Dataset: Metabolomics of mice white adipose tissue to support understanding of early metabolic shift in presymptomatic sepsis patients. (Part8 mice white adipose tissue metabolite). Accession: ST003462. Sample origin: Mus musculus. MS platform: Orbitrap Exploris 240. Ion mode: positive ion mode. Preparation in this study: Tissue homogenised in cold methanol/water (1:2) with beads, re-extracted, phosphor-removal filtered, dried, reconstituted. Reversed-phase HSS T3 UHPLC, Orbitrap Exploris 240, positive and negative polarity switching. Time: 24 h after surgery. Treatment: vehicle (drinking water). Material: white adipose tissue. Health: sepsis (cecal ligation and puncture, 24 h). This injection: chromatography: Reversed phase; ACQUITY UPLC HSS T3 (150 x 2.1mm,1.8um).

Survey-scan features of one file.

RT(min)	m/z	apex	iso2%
6.34	963.876	7.0e4	-
6.35	278.186	4.0e5	-
6.35	318.191	3.8e5	-
6.35	239.137	1.9e5	-
6.35	526.791	1.1e5	-
6.35	803.399	1.1e5	-
6.35	823.910	9.1e4	-
6.35	132.044	7.9e4	-
6.36	418.265	2.5e5	-
6.36	172.133	2.2e5	-
6.36	602.773	2.0e5	-
6.36	456.743	2.0e5	-
6.36	653.938	1.1e5	-
6.36	112.112	7.3e4	-
6.37	503.325	4.7e5	31
6.37	252.166	2.7e5	-
6.37	395.727	1.5e5	-
6.37	225.110	1.1e5	-
6.37	519.269	7.3e4	-
6.39	253.164	4.8e5	-
6.39	416.213	3.1e5	-
6.39	416.228	2.2e5	-
6.39	392.737	2.1e5	-
6.39	654.786	1.4e5	-
6.39	265.155	1.3e5	-
6.39	128.131	9.8e4	-
6.39	149.023	7.2e4	-
6.40	634.315	7.3e5	-
6.40	188.152	3.8e5	-
6.40	395.750	2.3e5	-
6.40	393.745	1.7e5	-
6.40	102.091	1.5e5	-
6.40	283.213	1.1e5	-
6.40	199.097	6.8e4	-
6.41	419.775	1.7e5	-
6.41	197.128	7.9e4	-
6.42	180.102	8.1e5	-
6.42	120.081	2.7e5	-
6.42	149.074	1.4e5	-
6.42	278.232	1.3e5	-
